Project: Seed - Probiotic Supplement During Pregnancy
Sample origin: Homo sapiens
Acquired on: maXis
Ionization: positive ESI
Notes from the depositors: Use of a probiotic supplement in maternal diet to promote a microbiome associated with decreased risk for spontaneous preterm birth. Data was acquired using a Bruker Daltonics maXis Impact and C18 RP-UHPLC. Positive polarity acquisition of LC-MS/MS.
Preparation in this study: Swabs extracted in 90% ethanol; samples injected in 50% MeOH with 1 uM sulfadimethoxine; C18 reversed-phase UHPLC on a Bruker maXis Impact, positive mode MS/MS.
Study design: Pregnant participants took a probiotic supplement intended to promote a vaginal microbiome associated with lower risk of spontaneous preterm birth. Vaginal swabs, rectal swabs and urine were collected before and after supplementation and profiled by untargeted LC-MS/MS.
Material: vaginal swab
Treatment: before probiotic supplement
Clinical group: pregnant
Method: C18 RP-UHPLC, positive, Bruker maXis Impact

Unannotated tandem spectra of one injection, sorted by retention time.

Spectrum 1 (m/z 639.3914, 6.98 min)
high [30-100%] | 639.388
low [0-5%] | 133.086; 636.381; 89.059; 121.065; 177.112; 636.881; 247.206; 637.378; 451.233; 596.329; 124.082

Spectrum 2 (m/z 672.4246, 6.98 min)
high [30-100%] | 639.390; 639.888; 133.085
mid [5-30%] | 89.059; 640.391; 177.111; 451.237; 669.386; 144.076; 647.364; 166.089; 495.262; 668.888; 407.206; 640.895; 408.207; 669.896; 496.262; 647.875; 247.209; 641.392; 670.394; 291.236; 648.368; 147.081
low [0-5%] | 232.132; 363.180; 233.070

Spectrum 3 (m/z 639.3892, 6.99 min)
high [30-100%] | 639.388
low [0-5%] | 636.377; 133.084; 89.058; 636.876; 247.205; 121.065; 177.112; 291.233; 451.230; 637.374

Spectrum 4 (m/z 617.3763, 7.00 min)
high [30-100%] | 617.374
mid [5-30%] | 540.009
low [0-5%] | 614.365; 558.020; 477.994; 133.086; 614.867; 475.998; 393.974; 413.978; 121.065; 89.058; 351.969; 615.363; 455.988; 102.066; 415.972; 331.953; 247.207; 177.111; 574.825; 337.107; 291.935; 291.231; 290.930

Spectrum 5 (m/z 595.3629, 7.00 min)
high [30-100%] | 595.361
low [0-5%] | 592.849; 592.354; 133.084; 593.355; 552.316; 121.064; 147.080; 165.092; 291.231; 271.150; 89.057

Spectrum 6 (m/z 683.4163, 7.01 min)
high [30-100%] | 683.415
low [0-5%] | 133.086; 680.418; 177.110; 617.368; 271.157; 149.094; 618.370; 155.098; 247.207; 658.728; 681.444; 121.062

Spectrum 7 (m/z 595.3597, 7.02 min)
high [30-100%] | 595.360
low [0-5%] | 592.353; 133.085; 592.852; 552.308; 121.063; 375.197; 243.119; 593.346; 89.057; 247.203; 291.228; 553.308; 560.344; 383.197; 165.092; 532.292; 423.202; 85.106; 495.260

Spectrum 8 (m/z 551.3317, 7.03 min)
high [30-100%] | 551.332
low [0-5%] | 548.325; 121.064; 548.829; 133.087; 549.329; 89.058; 247.209; 291.229; 102.066; 488.260; 177.110; 347.165; 508.285; 507.273; 441.244; 495.259

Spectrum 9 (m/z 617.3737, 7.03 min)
high [30-100%] | 617.373; 540.010
mid [5-30%] | 477.992; 558.018; 475.995; 393.972; 455.985; 415.975; 457.985
low [0-5%] | 413.981; 615.368; 289.942; 615.040; 337.107; 331.952; 395.968; 351.964; 245.935; 311.954; 341.267; 329.952; 121.063; 614.363; 391.980; 248.983; 125.990; 311.001; 353.956

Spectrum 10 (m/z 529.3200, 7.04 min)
high [30-100%] | 529.319
low [0-5%] | 526.809; 527.327; 121.065; 177.109; 342.306; 341.312; 526.313; 243.119; 504.302; 375.201

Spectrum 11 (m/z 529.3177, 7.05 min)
high [30-100%] | 529.316
low [0-5%] | 89.058; 341.304; 526.805; 271.157; 121.063; 527.332; 526.306; 133.086; 88.039

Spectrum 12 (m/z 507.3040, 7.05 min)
high [30-100%] | 507.304
mid [5-30%] | 504.297
low [0-5%] | 505.323; 155.096; 121.062

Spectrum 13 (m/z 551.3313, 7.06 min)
high [30-100%] | 551.330
low [0-5%] | 121.062; 133.088

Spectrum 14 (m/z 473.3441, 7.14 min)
high [30-100%] | 473.344
low [0-5%] | 471.344

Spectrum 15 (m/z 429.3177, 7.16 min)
high [30-100%] | 429.317
low [0-5%] | 427.350

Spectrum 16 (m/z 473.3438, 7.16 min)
high [30-100%] | 473.345
low [0-5%] | 472.294

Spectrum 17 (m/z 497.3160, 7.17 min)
high [30-100%] | 497.319
low [0-5%] | 496.297

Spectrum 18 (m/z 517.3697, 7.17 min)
high [30-100%] | 517.371
low [0-5%] | 124.077

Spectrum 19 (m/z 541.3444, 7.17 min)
high [30-100%] | 541.343
mid [5-30%] | 133.087; 538.338
low [0-5%] | 341.312

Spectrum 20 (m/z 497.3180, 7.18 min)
high [30-100%] | 497.320
low [0-5%] | 495.306; 433.202; 133.086

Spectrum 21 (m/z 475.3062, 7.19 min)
high [30-100%] | 475.303; 473.344

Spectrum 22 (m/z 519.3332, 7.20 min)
high [30-100%] | 519.332
mid [5-30%] | 517.370

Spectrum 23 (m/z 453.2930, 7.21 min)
high [30-100%] | 453.292
mid [5-30%] | 450.283

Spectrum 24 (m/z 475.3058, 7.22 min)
high [30-100%] | 475.305
mid [5-30%] | 473.344; 472.801
low [0-5%] | 133.085; 472.303

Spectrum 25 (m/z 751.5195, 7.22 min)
high [30-100%] | 751.519

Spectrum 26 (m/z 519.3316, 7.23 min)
high [30-100%] | 519.334
mid [5-30%] | 517.367
low [0-5%] | 517.320; 516.322

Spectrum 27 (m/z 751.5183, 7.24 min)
high [30-100%] | 751.519
low [0-5%] | 751.370; 751.305

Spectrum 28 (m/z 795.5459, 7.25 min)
high [30-100%] | 795.545

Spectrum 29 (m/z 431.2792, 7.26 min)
high [30-100%] | 431.278; 429.316
mid [5-30%] | 428.774; 428.269

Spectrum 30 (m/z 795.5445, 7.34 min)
high [30-100%] | 795.544

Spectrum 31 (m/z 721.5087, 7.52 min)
high [30-100%] | 721.507
mid [5-30%] | 445.236

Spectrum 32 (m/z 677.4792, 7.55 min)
high [30-100%] | 677.480
low [0-5%] | 337.107

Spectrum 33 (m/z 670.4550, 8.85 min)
high [30-100%] | 670.455
mid [5-30%] | 184.886
low [0-5%] | 242.845; 311.301

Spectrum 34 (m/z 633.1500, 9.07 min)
high [30-100%] | 633.150
mid [5-30%] | 357.070
low [0-5%] | 356.073; 355.068; 223.063; 343.012; 268.995; 431.088; 287.002; 225.054; 224.065; 361.028; 358.067; 299.061; 207.032; 285.007; 359.062; 373.110; 281.045; 283.047; 226.058; 341.014; 267.998; 371.103; 598.907; 301.059

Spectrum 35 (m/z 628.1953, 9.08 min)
high [30-100%] | 355.068; 223.062; 281.048; 356.068; 266.997
mid [5-30%] | 357.065; 285.009; 299.058; 341.016; 225.039; 371.099; 359.026; 207.030; 282.051; 283.047; 286.004; 301.057; 73.044; 149.042; 224.062; 267.998; 429.088; 300.063; 430.086; 373.097; 147.063; 297.079; 268.993

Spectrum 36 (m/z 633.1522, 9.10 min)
high [30-100%] | 633.149
mid [5-30%] | 357.067; 356.071; 225.059; 223.063; 355.067
low [0-5%] | 303.055

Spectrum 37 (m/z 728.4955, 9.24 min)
high [30-100%] | 728.499
mid [5-30%] | 284.811
low [0-5%] | 337.270

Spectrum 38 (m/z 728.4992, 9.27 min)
high [30-100%] | 728.498
low [0-5%] | 90.979; 337.102

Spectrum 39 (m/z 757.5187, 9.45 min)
high [30-100%] | 757.518
mid [5-30%] | 184.072
low [0-5%] | 184.885

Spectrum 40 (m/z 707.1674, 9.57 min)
high [30-100%] | 707.169
low [0-5%] | 357.064; 355.069; 223.060; 356.073; 564.545; 184.071; 431.088; 563.531; 301.058; 282.049; 429.090; 341.017; 373.097; 361.020; 358.062; 281.054; 225.051; 371.097; 190.895

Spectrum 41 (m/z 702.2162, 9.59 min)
high [30-100%] | 355.068; 223.063; 281.050; 299.058; 359.026
mid [5-30%] | 356.072; 429.091; 285.006; 341.014; 266.998; 357.065; 563.542; 371.103; 372.100; 342.017; 225.040; 224.061; 360.025; 207.033; 286.010; 300.059; 361.019; 445.113; 184.887; 184.067

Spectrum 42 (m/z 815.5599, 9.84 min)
high [30-100%] | 815.562
mid [5-30%] | 814.555; 815.054
low [0-5%] | 815.979; 815.462

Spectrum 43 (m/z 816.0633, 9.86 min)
high [30-100%] | 816.063
mid [5-30%] | 814.549
low [0-5%] | 190.897; 157.121

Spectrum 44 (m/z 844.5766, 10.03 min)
high [30-100%] | 844.582
mid [5-30%] | 841.910; 842.254; 284.811; 842.588
low [0-5%] | 841.591; 563.385

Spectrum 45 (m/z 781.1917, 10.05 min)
high [30-100%] | 781.187
mid [5-30%] | 357.065; 355.070; 281.049
low [0-5%] | 356.066; 223.061; 361.022; 299.060; 372.095; 266.999; 343.013; 431.083; 285.011; 282.049; 373.098; 184.072; 300.068; 359.027; 371.103; 429.089; 149.043; 225.054; 286.007; 73.045; 432.090; 224.064; 267.996; 417.032

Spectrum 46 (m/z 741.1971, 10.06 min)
high [30-100%] | 281.049; 299.061; 341.016; 359.028; 147.064; 149.043
mid [5-30%] | 221.083; 282.049; 239.094; 283.049; 415.036; 300.062; 355.067; 326.961; 342.016; 73.045; 429.090; 225.038; 343.013; 360.027; 416.041; 167.054; 285.006; 503.100; 266.997; 430.088; 207.031; 222.082

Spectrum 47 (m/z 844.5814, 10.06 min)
high [30-100%] | 844.583
low [0-5%] | 841.912; 841.592; 783.195; 784.194; 842.256; 842.567; 337.099

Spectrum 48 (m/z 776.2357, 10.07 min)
high [30-100%] | 355.068; 223.061; 429.087; 299.060; 356.069
mid [5-30%] | 281.048; 371.098; 341.017; 359.031; 266.998; 357.069; 372.101; 445.118; 285.009; 360.023; 297.080; 149.041; 430.088; 268.995; 207.031; 147.063; 267.999; 301.058; 73.045; 283.049; 225.050; 373.097; 286.005

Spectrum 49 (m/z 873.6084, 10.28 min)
high [30-100%] | 873.602
low [0-5%] | 438.280; 190.902

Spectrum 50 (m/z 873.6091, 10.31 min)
high [30-100%] | 873.602
low [0-5%] | 190.898; 505.334; 554.379; 380.248

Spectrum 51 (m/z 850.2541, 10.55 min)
high [30-100%] | 355.068; 371.099; 356.069
mid [5-30%] | 429.087; 357.067; 223.061; 299.062; 281.049; 341.016; 359.028; 372.101; 445.120; 430.088; 266.996; 373.099; 297.081; 285.009; 360.027; 300.063; 225.043; 342.015; 282.053; 415.038; 221.084; 431.088; 446.122; 149.044
low [0-5%] | 286.004
